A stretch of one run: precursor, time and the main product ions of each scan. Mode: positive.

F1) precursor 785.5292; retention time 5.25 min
peak_mz & rel. int. \\
268.263 & 100 \\
269.265 & 14 \\
371.328 & 84 \\
372.329 & 22 \\
373.333 & 6 \\

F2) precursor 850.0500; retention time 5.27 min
peak_mz & rel. int. \\
299.927 & 4 \\
431.947 & 5 \\
451.949 & 5 \\
563.961 & 5 \\
675.982 & 6 \\
807.997 & 100 \\
809.002 & 16 \\
850.041 & 37 \\

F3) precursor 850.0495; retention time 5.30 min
peak_mz & rel. int. \\
359.944 & 4 \\
451.957 & 5 \\
675.981 & 14 \\
808.003 & 100 \\
809.009 & 16 \\
809.998 & 4 \\
850.049 & 32 \\

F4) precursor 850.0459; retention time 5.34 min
peak_mz & rel. int. \\
236.963 & 7 \\
245.938 & 5 \\
319.932 & 5 \\
523.975 & 7 \\
675.983 & 7 \\
693.985 & 4 \\
695.988 & 8 \\
808.000 & 100 \\
809.018 & 12 \\
810.017 & 5 \\
850.053 & 42 \\

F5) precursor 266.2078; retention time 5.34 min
peak_mz & rel. int. \\
123.041 & 12 \\
159.115 & 12 \\
179.156 & 14 \\
183.104 & 12 \\
201.096 & 11 \\
209.123 & 14 \\
231.215 & 15 \\
236.040 & 10 \\
248.175 & 11 \\
249.146 & 9 \\
259.142 & 11 \\
266.211 & 100 \\

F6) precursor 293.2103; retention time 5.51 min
peak_mz & rel. int. \\
109.060 & 6 \\
150.096 & 11 \\
151.115 & 16 \\
153.091 & 12 \\
189.119 & 17 \\
202.051 & 7 \\
209.150 & 7 \\
211.167 & 8 \\
215.152 & 15 \\
274.189 & 7 \\
277.146 & 9 \\
291.193 & 29 \\
293.214 & 100 \\

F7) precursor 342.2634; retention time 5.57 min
peak_mz & rel. int. \\
95.082 & 16 \\
105.895 & 16 \\
106.049 & 100 \\
121.103 & 36 \\
163.076 & 33 \\
164.149 & 19 \\
165.169 & 26 \\
173.128 & 16 \\
195.147 & 21 \\
214.185 & 24 \\
219.209 & 15 \\
225.150 & 24 \\
240.232 & 37 \\
259.168 & 25 \\
276.199 & 15 \\
278.214 & 25 \\
306.216 & 15 \\
322.251 & 17 \\
324.269 & 18 \\
326.201 & 18 \\
340.241 & 17 \\
342.268 & 57 \\

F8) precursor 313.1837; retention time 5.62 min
peak_mz & rel. int. \\
91.053 & 16 \\
95.086 & 8 \\
123.080 & 10 \\
124.081 & 9 \\
149.043 & 7 \\
149.062 & 19 \\
149.093 & 8 \\
159.119 & 8 \\
163.152 & 11 \\
165.091 & 7 \\
167.106 & 10 \\
171.010 & 8 \\
181.152 & 13 \\
189.112 & 9 \\
211.155 & 10 \\
217.160 & 7 \\
266.212 & 8 \\
268.268 & 16 \\
277.216 & 10 \\
293.215 & 17 \\
295.242 & 11 \\
313.182 & 100 \\

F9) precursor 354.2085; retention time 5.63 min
peak_mz & rel. int. \\
127.143 & 13 \\
159.005 & 10 \\
171.012 & 14 \\
223.151 & 13 \\
245.219 & 10 \\
251.131 & 13 \\
252.231 & 11 \\
259.207 & 17 \\
271.027 & 12 \\
280.257 & 10 \\
289.185 & 10 \\
294.234 & 10 \\
297.182 & 13 \\
306.207 & 10 \\
313.183 & 92 \\
314.183 & 31 \\
315.164 & 23 \\
331.196 & 100 \\
332.197 & 11 \\
333.186 & 12 \\
336.258 & 14 \\
338.230 & 14 \\

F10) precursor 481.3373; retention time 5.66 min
peak_mz & rel. int. \\
133.084 & 6 \\
199.170 & 100 \\
200.174 & 17 \\
481.340 & 13 \\

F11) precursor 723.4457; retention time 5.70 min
peak_mz & rel. int. \\
123.079 & 15 \\
151.071 & 10 \\
177.103 & 10 \\
178.130 & 15 \\
190.053 & 11 \\
191.135 & 11 \\
192.114 & 10 \\
221.118 & 11 \\
250.225 & 9 \\
254.128 & 9 \\
261.132 & 9 \\
267.191 & 10 \\
268.181 & 12 \\
329.205 & 9 \\
382.275 & 10 \\
391.207 & 10 \\
416.255 & 14 \\
497.326 & 12 \\
671.446 & 21 \\
721.417 & 22 \\
721.464 & 10 \\
723.440 & 100 \\

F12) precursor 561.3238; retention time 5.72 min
peak_mz & rel. int. \\
87.040 & 31 \\
99.044 & 29 \\
127.079 & 28 \\
162.061 & 29 \\
175.109 & 27 \\
239.157 & 28 \\
247.172 & 32 \\
291.195 & 39 \\
291.237 & 52 \\
299.207 & 49 \\
302.189 & 44 \\
304.197 & 32 \\
311.223 & 28 \\
336.234 & 36 \\
347.229 & 32 \\
351.175 & 30 \\
359.216 & 28 \\
401.226 & 49 \\
503.301 & 32 \\
543.339 & 38 \\
559.314 & 52 \\
559.371 & 100 \\

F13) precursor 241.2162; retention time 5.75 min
peak_mz & rel. int. \\
93.068 & 100 \\
151.113 & 42 \\
177.937 & 31 \\
183.106 & 36 \\
185.142 & 64 \\
211.116 & 75 \\
223.213 & 51 \\
224.203 & 44 \\

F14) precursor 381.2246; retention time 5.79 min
peak_mz & rel. int. \\
95.088 & 14 \\
99.116 & 14 \\
158.080 & 6 \\
193.126 & 12 \\
197.116 & 8 \\
197.191 & 6 \\
203.143 & 8 \\
203.174 & 6 \\
218.165 & 5 \\
229.134 & 8 \\
241.146 & 5 \\
271.126 & 6 \\
283.131 & 5 \\
289.181 & 6 \\
289.237 & 5 \\
295.187 & 9 \\
316.188 & 7 \\
361.283 & 8 \\
362.249 & 5 \\
365.263 & 10 \\
379.247 & 18 \\
381.222 & 100 \\

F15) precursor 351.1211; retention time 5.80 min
peak_mz & rel. int. \\
123.079 & 22 \\
175.110 & 31 \\
195.130 & 25 \\
197.138 & 24 \\
203.142 & 20 \\
239.131 & 23 \\
242.110 & 21 \\
253.150 & 24 \\
270.141 & 21 \\
271.172 & 24 \\
293.209 & 28 \\
294.195 & 25 \\
295.156 & 26 \\
299.237 & 27 \\
329.154 & 37 \\
329.193 & 24 \\
332.265 & 29 \\
333.236 & 20 \\
334.239 & 21 \\
349.210 & 51 \\
349.228 & 54 \\
351.125 & 100 \\

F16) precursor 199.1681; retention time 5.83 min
peak_mz & rel. int. \\
97.061 & 15 \\
125.098 & 31 \\
128.109 & 5 \\
137.959 & 22 \\
139.120 & 21 \\
163.148 & 100 \\
164.148 & 20 \\
171.135 & 15 \\
181.165 & 25 \\

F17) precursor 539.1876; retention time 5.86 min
peak_mz & rel. int. \\
97.067 & 10 \\
101.062 & 6 \\
125.094 & 7 \\
151.113 & 5 \\
167.105 & 6 \\
169.119 & 5 \\
177.050 & 5 \\
189.126 & 6 \\
219.209 & 6 \\
227.163 & 7 \\
233.184 & 5 \\
241.158 & 5 \\
255.212 & 5 \\
257.193 & 6 \\
343.240 & 7 \\
347.118 & 9 \\
355.042 & 6 \\
382.240 & 6 \\
434.306 & 5 \\
463.297 & 6 \\
490.255 & 5 \\
539.186 & 100 \\

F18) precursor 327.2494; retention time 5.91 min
peak_mz & rel. int. \\
91.054 & 46 \\
95.046 & 11 \\
95.084 & 41 \\
117.053 & 100 \\
137.129 & 13 \\
141.094 & 12 \\
159.009 & 16 \\
161.041 & 11 \\
171.008 & 12 \\
173.133 & 12 \\
179.149 & 16 \\
185.031 & 32 \\
192.004 & 15 \\
209.115 & 11 \\
211.209 & 12 \\
235.206 & 17 \\
251.046 & 12 \\
255.235 & 11 \\
261.220 & 14 \\
265.187 & 18 \\
325.171 & 14 \\
327.246 & 84 \\

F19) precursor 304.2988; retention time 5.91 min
peak_mz & rel. int. \\
83.086 & 5 \\
85.026 & 5 \\
91.052 & 5 \\
92.056 & 5 \\
107.064 & 4 \\
139.148 & 1 \\
149.097 & 5 \\
155.147 & 4 \\
165.078 & 5 \\
189.163 & 6 \\
212.238 & 28 \\
216.106 & 8 \\
219.177 & 6 \\
222.192 & 6 \\
227.213 & 4 \\
240.917 & 2 \\
241.251 & 6 \\
245.183 & 4 \\
247.206 & 3 \\
287.200 & 3 \\
302.310 & 5 \\
304.302 & 100 \\

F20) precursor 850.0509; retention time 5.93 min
peak_mz & rel. int. \\
299.932 & 7 \\
563.968 & 12 \\
675.980 & 8 \\
808.001 & 100 \\
809.000 & 16 \\
850.052 & 34 \\

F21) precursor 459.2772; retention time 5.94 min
peak_mz & rel. int. \\
95.085 & 9 \\
106.070 & 6 \\
107.083 & 6 \\
135.119 & 6 \\
167.107 & 5 \\
179.103 & 6 \\
195.169 & 7 \\
202.160 & 6 \\
212.180 & 10 \\
213.162 & 8 \\
243.102 & 6 \\
251.190 & 7 \\
259.200 & 6 \\
292.279 & 6 \\
319.285 & 100 \\
320.287 & 10 \\
321.288 & 7 \\
361.276 & 7 \\
379.257 & 5 \\
410.272 & 6 \\
421.293 & 7 \\
443.263 & 6 \\

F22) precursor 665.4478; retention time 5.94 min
peak_mz & rel. int. \\
99.044 & 3 \\
101.060 & 4 \\
125.087 & 3 \\
133.083 & 3 \\
163.113 & 3 \\
177.133 & 4 \\
209.147 & 3 \\
223.158 & 3 \\
225.158 & 3 \\
243.107 & 3 \\
255.155 & 3 \\
359.235 & 4 \\
367.253 & 6 \\
371.174 & 3 \\
378.194 & 3 \\
390.273 & 4 \\
437.323 & 3 \\
455.237 & 4 \\
645.380 & 3 \\
663.386 & 6 \\
663.431 & 4 \\
665.450 & 100 \\

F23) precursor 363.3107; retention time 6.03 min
peak_mz & rel. int. \\
105.066 & 8 \\
111.079 & 9 \\
133.085 & 40 \\
159.121 & 12 \\
169.196 & 23 \\
173.129 & 11 \\
177.116 & 17 \\
184.074 & 19 \\
195.111 & 12 \\
197.129 & 11 \\
203.125 & 12 \\
209.187 & 11 \\
215.143 & 11 \\
217.188 & 10 \\
225.131 & 10 \\
233.157 & 13 \\
257.190 & 15 \\
261.237 & 13 \\
319.149 & 10 \\
320.090 & 10 \\
361.208 & 8 \\
363.314 & 100 \\

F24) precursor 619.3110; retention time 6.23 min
peak_mz & rel. int. \\
89.059 & 2 \\
133.087 & 3 \\
165.093 & 1 \\
175.084 & 1 \\
177.115 & 2 \\
185.132 & 1 \\
199.088 & 1 \\
207.187 & 1 \\
257.241 & 2 \\
265.172 & 1 \\
283.177 & 1 \\
301.273 & 2 \\
337.103 & 1 \\
349.238 & 1 \\
371.234 & 1 \\
499.355 & 6 \\
500.358 & 3 \\
539.414 & 15 \\
540.422 & 5 \\
617.376 & 2 \\
617.433 & 1 \\
619.308 & 100 \\

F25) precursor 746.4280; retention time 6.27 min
peak_mz & rel. int. \\
89.060 & 4 \\
133.082 & 7 \\
227.201 & 100 \\
228.203 & 17 \\
649.449 & 80 \\
650.460 & 35 \\
651.464 & 5 \\

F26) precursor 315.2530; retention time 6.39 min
peak_mz & rel. int. \\
79.056 & 37 \\
95.084 & 28 \\
97.065 & 38 \\
107.090 & 29 \\
109.100 & 36 \\
111.119 & 23 \\
123.113 & 20 \\
135.114 & 19 \\
137.134 & 24 \\
149.059 & 90 \\
150.063 & 23 \\
153.122 & 26 \\
205.195 & 42 \\
214.165 & 27 \\
223.201 & 73 \\
224.209 & 16 \\
231.178 & 31 \\
241.233 & 15 \\
268.232 & 36 \\
297.242 & 81 \\
301.215 & 30 \\
315.255 & 100 \\

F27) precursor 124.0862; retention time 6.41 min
peak_mz & rel. int. \\
123.077 & 18 \\
123.963 & 13 \\
124.034 & 21 \\
124.087 & 100 \\

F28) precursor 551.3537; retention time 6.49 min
peak_mz & rel. int. \\
89.060 & 14 \\
97.099 & 10 \\
99.041 & 10 \\
114.135 & 12 \\
127.108 & 12 \\
141.123 & 12 \\
179.131 & 9 \\
210.122 & 10 \\
236.098 & 10 \\
237.107 & 15 \\
241.123 & 17 \\
259.166 & 20 \\
279.096 & 11 \\
349.233 & 11 \\
387.243 & 11 \\
402.288 & 14 \\
465.313 & 14 \\
493.277 & 10 \\
517.362 & 15 \\
548.371 & 20 \\
549.337 & 18 \\
551.354 & 100 \\

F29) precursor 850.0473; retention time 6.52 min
peak_mz & rel. int. \\
229.195 & 5 \\
235.096 & 4 \\
281.241 & 4 \\
305.171 & 5 \\
363.249 & 5 \\
411.949 & 5 \\
471.960 & 4 \\
509.303 & 4 \\
543.968 & 4 \\
545.256 & 4 \\
563.964 & 7 \\
582.975 & 4 \\
675.978 & 12 \\
695.992 & 6 \\
807.998 & 100 \\
809.004 & 13 \\
809.494 & 5 \\
850.042 & 32 \\

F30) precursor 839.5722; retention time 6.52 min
peak_mz & rel. int. \\
193.021 & 3 \\
209.114 & 3 \\
234.080 & 3 \\
245.138 & 3 \\
253.066 & 3 \\
264.108 & 3 \\
318.065 & 5 \\
319.223 & 3 \\
334.202 & 4 \\
354.957 & 3 \\
363.268 & 3 \\
393.271 & 3 \\
429.252 & 3 \\
467.312 & 3 \\
497.342 & 4 \\
545.267 & 16 \\
546.273 & 3 \\
747.515 & 3 \\
835.609 & 5 \\
836.635 & 5 \\
837.559 & 4 \\
839.576 & 100 \\

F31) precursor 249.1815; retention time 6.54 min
peak_mz & rel. int. \\
175.152 & 5 \\
182.154 & 2 \\
191.145 & 3 \\
228.036 & 3 \\
249.184 & 100 \\

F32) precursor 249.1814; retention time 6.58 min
peak_mz & rel. int. \\
125.089 & 17 \\
166.093 & 16 \\
191.170 & 4 \\
232.074 & 9 \\
249.179 & 100 \\

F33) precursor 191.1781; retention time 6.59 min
peak_mz & rel. int. \\
109.095 & 11 \\
111.079 & 11 \\
121.097 & 8 \\
135.050 & 4 \\
191.174 & 100 \\

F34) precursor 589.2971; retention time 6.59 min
peak_mz & rel. int. \\
95.047 & 4 \\
107.086 & 5 \\
133.090 & 6 \\
176.100 & 5 \\
181.096 & 5 \\
205.160 & 5 \\
221.143 & 7 \\
226.181 & 6 \\
235.084 & 5 \\
272.263 & 4 \\
293.212 & 6 \\
299.125 & 6 \\
305.218 & 5 \\
350.309 & 5 \\
359.239 & 5 \\
408.193 & 7 \\
469.358 & 5 \\
487.332 & 5 \\
509.405 & 13 \\
572.421 & 5 \\
587.376 & 18 \\
589.301 & 100 \\

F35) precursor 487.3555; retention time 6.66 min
peak_mz & rel. int. \\
95.086 & 1 \\
137.056 & 1 \\
177.108 & 1 \\
233.150 & 1 \\
353.224 & 1 \\
375.298 & 1 \\
427.315 & 1 \\
429.316 & 7 \\
430.318 & 2 \\
468.388 & 1 \\
485.272 & 1 \\
485.323 & 1 \\
485.353 & 1 \\
487.358 & 100 \\

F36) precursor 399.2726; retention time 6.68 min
peak_mz & rel. int. \\
81.074 & 1 \\
151.114 & 1 \\
157.102 & 1 \\
187.133 & 1 \\
202.106 & 1 \\
220.171 & 1 \\
253.226 & 1 \\
263.166 & 1 \\
320.313 & 1 \\
341.255 & 1 \\
377.215 & 1 \\
383.317 & 1 \\
397.300 & 1 \\
399.271 & 100 \\

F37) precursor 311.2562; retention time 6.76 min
peak_mz & rel. int. \\
95.086 & 8 \\
111.120 & 12 \\
145.103 & 9 \\
163.107 & 12 \\
181.130 & 7 \\
211.170 & 11 \\
214.033 & 8 \\
219.215 & 7 \\
235.203 & 8 \\
238.105 & 12 \\
248.082 & 8 \\
253.208 & 12 \\
270.142 & 3 \\
271.261 & 8 \\
274.169 & 10 \\
277.177 & 5 \\
293.207 & 24 \\
293.249 & 13 \\
309.155 & 14 \\
309.199 & 23 \\
311.253 & 100 \\

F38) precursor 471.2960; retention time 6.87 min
peak_mz & rel. int. \\
195.124 & 17 \\
196.131 & 4 \\
391.343 & 100 \\
392.344 & 26 \\
393.343 & 6 \\

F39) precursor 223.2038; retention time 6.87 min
peak_mz & rel. int. \\
95.082 & 10 \\
97.066 & 19 \\
115.115 & 9 \\
121.100 & 32 \\
123.119 & 7 \\
161.129 & 12 \\
188.147 & 8 \\
205.197 & 57 \\
206.101 & 8 \\
223.208 & 100 \\

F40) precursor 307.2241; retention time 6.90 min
peak_mz & rel. int. \\
94.969 & 12 \\
109.102 & 16 \\
123.112 & 9 \\
133.100 & 11 \\
150.137 & 10 \\
151.106 & 7 \\
163.152 & 10 \\
168.089 & 8 \\
196.174 & 6 \\
203.125 & 7 \\
230.208 & 2 \\
251.198 & 8 \\
259.247 & 8 \\
285.142 & 2 \\
290.174 & 5 \\
291.207 & 7 \\
291.272 & 4 \\
305.146 & 4 \\
305.250 & 9 \\
305.291 & 4 \\
307.220 & 100 \\

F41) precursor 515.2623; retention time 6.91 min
peak_mz & rel. int. \\
109.104 & 3 \\
133.089 & 3 \\
205.196 & 3 \\
221.147 & 2 \\
223.205 & 5 \\
239.147 & 7 \\
241.210 & 4 \\
330.209 & 2 \\
371.257 & 3 \\
387.279 & 2 \\
391.271 & 2 \\
395.310 & 2 \\
397.283 & 2 \\
411.312 & 2 \\
435.367 & 34 \\
436.368 & 7 \\
437.371 & 2 \\
439.263 & 2 \\
451.322 & 2 \\
512.358 & 2 \\
513.354 & 24 \\
515.261 & 100 \\

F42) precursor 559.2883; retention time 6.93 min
peak_mz & rel. int. \\
123.083 & 2 \\
165.100 & 2 \\
165.123 & 1 \\
177.106 & 2 \\
189.113 & 1 \\
199.201 & 1 \\
217.145 & 1 \\
239.084 & 2 \\
243.125 & 2 \\
259.125 & 1 \\
270.267 & 1 \\
275.198 & 1 \\
331.168 & 1 \\
409.099 & 2 \\
435.309 & 1 \\
439.337 & 5 \\
479.399 & 5 \\
480.405 & 2 \\
543.374 & 1 \\
557.269 & 2 \\
557.333 & 2 \\
559.292 & 100 \\

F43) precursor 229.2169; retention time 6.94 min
peak_mz & rel. int. \\
103.076 & 20 \\
229.216 & 100 \\

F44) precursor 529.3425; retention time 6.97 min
peak_mz & rel. int. \\
133.083 & 3 \\
161.137 & 4 \\
173.098 & 3 \\
195.135 & 4 \\
297.176 & 4 \\
311.198 & 4 \\
313.212 & 5 \\
314.218 & 3 \\
317.167 & 3 \\
317.210 & 3 \\
319.136 & 17 \\
375.167 & 3 \\
413.266 & 4 \\
415.281 & 5 \\
452.391 & 9 \\
487.304 & 6 \\
509.383 & 3 \\
509.419 & 7 \\
526.430 & 5 \\
527.348 & 5 \\
527.387 & 9 \\
529.335 & 100 \\

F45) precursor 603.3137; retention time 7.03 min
peak_mz & rel. int. \\
89.058 & 1 \\
117.095 & 1 \\
133.087 & 1 \\
177.109 & 1 \\
221.135 & 1 \\
283.115 & 1 \\
483.361 & 6 \\
484.376 & 1 \\
499.353 & 1 \\
523.354 & 3 \\
523.422 & 4 \\
524.357 & 1 \\
524.422 & 1 \\
601.363 & 1 \\
601.407 & 1 \\
603.313 & 100 \\

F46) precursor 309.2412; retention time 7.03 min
peak_mz & rel. int. \\
94.076 & 6 \\
95.087 & 10 \\
97.064 & 7 \\
99.083 & 25 \\
107.082 & 6 \\
109.103 & 25 \\
121.108 & 7 \\
125.098 & 8 \\
135.117 & 10 \\
151.111 & 8 \\
171.108 & 6 \\
231.203 & 8 \\
232.218 & 10 \\
234.197 & 6 \\
247.165 & 6 \\
249.234 & 11 \\
259.204 & 18 \\
262.221 & 6 \\
277.219 & 100 \\
278.229 & 12 \\
307.235 & 16 \\
309.246 & 64 \\

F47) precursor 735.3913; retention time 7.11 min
peak_mz & rel. int. \\
113.062 & 2 \\
123.083 & 2 \\
239.085 & 2 \\
263.120 & 1 \\
265.092 & 1 \\
281.252 & 2 \\
307.270 & 2 \\
309.127 & 2 \\
346.233 & 1 \\
347.263 & 2 \\
442.226 & 1 \\
571.424 & 2 \\
615.447 & 7 \\
616.441 & 4 \\
631.428 & 2 \\
635.452 & 1 \\
655.492 & 3 \\
656.491 & 2 \\
732.463 & 2 \\
733.380 & 2 \\
733.465 & 4 \\
735.393 & 100 \\

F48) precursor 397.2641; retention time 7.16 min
peak_mz & rel. int. \\
98.919 & 12 \\
99.084 & 13 \\
107.073 & 69 \\
139.146 & 15 \\
145.100 & 21 \\
149.128 & 12 \\
159.114 & 21 \\
163.120 & 15 \\
169.105 & 14 \\
173.135 & 19 \\
176.116 & 18 \\
199.140 & 15 \\
201.171 & 15 \\
213.157 & 14 \\
226.218 & 12 \\
239.086 & 14 \\
242.202 & 18 \\
271.166 & 13 \\
296.295 & 15 \\
317.309 & 29 \\
395.323 & 15 \\
395.364 & 100 \\

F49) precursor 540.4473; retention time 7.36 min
peak_mz & rel. int. \\
89.061 & 7 \\
133.087 & 20 \\
177.113 & 10 \\
239.154 & 3 \\
283.175 & 3 \\
285.277 & 5 \\
327.207 & 8 \\
329.308 & 4 \\
479.401 & 11 \\
480.402 & 3 \\
523.425 & 64 \\
524.430 & 15 \\
525.449 & 4 \\
540.452 & 100 \\

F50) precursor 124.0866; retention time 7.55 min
peak_mz & rel. int. \\
105.953 & 4 \\
124.086 & 100 \\

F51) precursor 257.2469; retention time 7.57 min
peak_mz & rel. int. \\
89.058 & 8 \\
95.087 & 16 \\
96.089 & 7 \\
97.101 & 10 \\
117.088 & 11 \\
135.114 & 7 \\
139.116 & 8 \\
141.123 & 6 \\
221.218 & 7 \\
230.072 & 8 \\
238.235 & 8 \\
239.229 & 5 \\
257.249 & 100 \\

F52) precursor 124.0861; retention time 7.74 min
peak_mz & rel. int. \\
82.934 & 4 \\
124.087 & 100 \\

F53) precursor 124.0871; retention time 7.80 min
peak_mz & rel. int. \\
97.098 & 4 \\
124.087 & 100 \\

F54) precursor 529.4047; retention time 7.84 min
peak_mz & rel. int. \\
97.099 & 4 \\
99.046 & 3 \\
117.068 & 4 \\
173.141 & 3 \\
209.114 & 6 \\
227.097 & 4 \\
227.130 & 6 \\
239.134 & 3 \\
239.170 & 3 \\
244.092 & 3 \\
245.183 & 3 \\
265.143 & 3 \\
278.950 & 3 \\
311.293 & 3 \\
313.266 & 3 \\
331.300 & 4 \\
381.195 & 3 \\
389.273 & 3 \\
403.344 & 5 \\
419.276 & 4 \\
527.405 & 3 \\
529.407 & 100 \\

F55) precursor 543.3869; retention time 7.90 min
peak_mz & rel. int. \\
109.105 & 4 \\
111.084 & 4 \\
111.113 & 5 \\
121.095 & 3 \\
171.061 & 3 \\
197.013 & 4 \\
233.115 & 4 \\
247.176 & 4 \\
258.169 & 4 \\
303.178 & 3 \\
351.245 & 3 \\
361.232 & 4 \\
367.275 & 4 \\
463.418 & 3 \\
464.397 & 4 \\
465.418 & 5 \\
508.429 & 4 \\
524.368 & 4 \\
527.410 & 3 \\
540.414 & 3 \\
541.384 & 6 \\
543.386 & 100 \\

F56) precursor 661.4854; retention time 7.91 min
peak_mz & rel. int. \\
179.141 & 1 \\
204.129 & 1 \\
226.946 & 1 \\
228.124 & 1 \\
233.165 & 1 \\
273.173 & 1 \\
279.182 & 1 \\
289.264 & 1 \\
291.219 & 1 \\
295.140 & 1 \\
301.275 & 1 \\
317.178 & 1 \\
319.220 & 1 \\
333.167 & 1 \\
445.299 & 1 \\
499.387 & 1 \\
547.394 & 1 \\
658.429 & 1 \\
658.454 & 1 \\
658.578 & 2 \\
659.440 & 3 \\
661.483 & 100 \\

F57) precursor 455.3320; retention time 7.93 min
peak_mz & rel. int. \\
97.098 & 9 \\
115.110 & 10 \\
143.107 & 7 \\
151.146 & 9 \\
159.111 & 5 \\
167.103 & 6 \\
173.152 & 12 \\
205.189 & 5 \\
209.151 & 7 \\
221.151 & 7 \\
231.195 & 6 \\
233.169 & 5 \\
245.197 & 5 \\
247.168 & 14 \\
283.208 & 5 \\
308.254 & 5 \\
381.315 & 6 \\
394.481 & 5 \\
429.313 & 5 \\
453.300 & 7 \\
453.370 & 7 \\
455.336 & 100 \\

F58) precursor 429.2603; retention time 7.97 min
peak_mz & rel. int. \\
93.069 & 4 \\
95.080 & 1 \\
99.077 & 4 \\
141.066 & 1 \\
175.109 & 3 \\
199.140 & 5 \\
211.213 & 3 \\
275.270 & 4 \\
312.328 & 4 \\
369.146 & 3 \\
383.364 & 2 \\
385.111 & 2 \\
386.232 & 5 \\
387.354 & 4 \\
409.326 & 2 \\
412.362 & 3 \\
413.341 & 10 \\
426.318 & 3 \\
427.185 & 2 \\
427.291 & 5 \\
427.332 & 19 \\
429.260 & 100 \\

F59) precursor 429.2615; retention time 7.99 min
peak_mz & rel. int. \\
133.066 & 15 \\
177.160 & 13 \\
189.162 & 16 \\
239.190 & 16 \\
268.155 & 10 \\
277.277 & 3 \\
283.118 & 9 \\
286.317 & 10 \\
314.252 & 8 \\
387.314 & 8 \\
393.343 & 10 \\
411.349 & 15 \\
413.347 & 21 \\
427.226 & 10 \\
427.299 & 19 \\
427.341 & 34 \\
427.393 & 13 \\
429.259 & 100 \\

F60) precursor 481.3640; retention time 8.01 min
peak_mz & rel. int. \\
107.068 & 12 \\
109.100 & 11 \\
116.117 & 15 \\
117.094 & 15 \\
163.149 & 13 \\
167.106 & 12 \\
177.113 & 19 \\
181.083 & 13 \\
213.114 & 11 \\
220.141 & 12 \\
223.126 & 32 \\
239.159 & 12 \\
251.046 & 18 \\
285.189 & 11 \\
311.298 & 20 \\
347.291 & 13 \\
463.393 & 70 \\
464.409 & 22 \\
479.330 & 18 \\
479.354 & 14 \\
479.392 & 20 \\
481.360 & 100 \\

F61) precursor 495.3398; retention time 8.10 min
peak_mz & rel. int. \\
115.114 & 12 \\
117.091 & 11 \\
147.118 & 5 \\
173.157 & 10 \\
174.161 & 7 \\
185.140 & 9 \\
191.102 & 5 \\
192.164 & 5 \\
220.130 & 4 \\
272.199 & 8 \\
285.264 & 6 \\
289.243 & 7 \\
293.258 & 4 \\
297.336 & 5 \\
371.239 & 5 \\
417.330 & 5 \\
447.302 & 5 \\
479.341 & 5 \\
484.361 & 5 \\
492.372 & 6 \\
493.356 & 16 \\
495.345 & 100 \\

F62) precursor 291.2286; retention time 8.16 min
peak_mz & rel. int. \\
179.112 & 10 \\
273.253 & 18 \\
291.232 & 100 \\

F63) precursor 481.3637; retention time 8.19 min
peak_mz & rel. int. \\
81.070 & 42 \\
115.070 & 51 \\
176.073 & 25 \\
209.121 & 31 \\
233.227 & 27 \\
249.196 & 40 \\
255.243 & 31 \\
307.163 & 33 \\
319.297 & 31 \\
335.099 & 31 \\
343.136 & 27 \\
363.311 & 35 \\
385.343 & 37 \\
393.173 & 25 \\
395.206 & 29 \\
425.345 & 38 \\
438.321 & 27 \\
449.373 & 33 \\
462.388 & 48 \\
463.359 & 40 \\
478.317 & 32 \\
479.347 & 100 \\

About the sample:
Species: Homo sapiens
MS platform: maXis
Preparation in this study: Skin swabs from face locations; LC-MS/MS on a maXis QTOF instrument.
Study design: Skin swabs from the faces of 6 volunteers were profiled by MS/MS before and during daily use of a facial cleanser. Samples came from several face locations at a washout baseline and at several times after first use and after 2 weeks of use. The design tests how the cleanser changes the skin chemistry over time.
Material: facial skin swab
Treatment: Colgate facial cleanser
Time: day 1, 24 hours after first use
Study: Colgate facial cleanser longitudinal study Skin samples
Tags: Facial cleanser, skin, temporal
MassIVE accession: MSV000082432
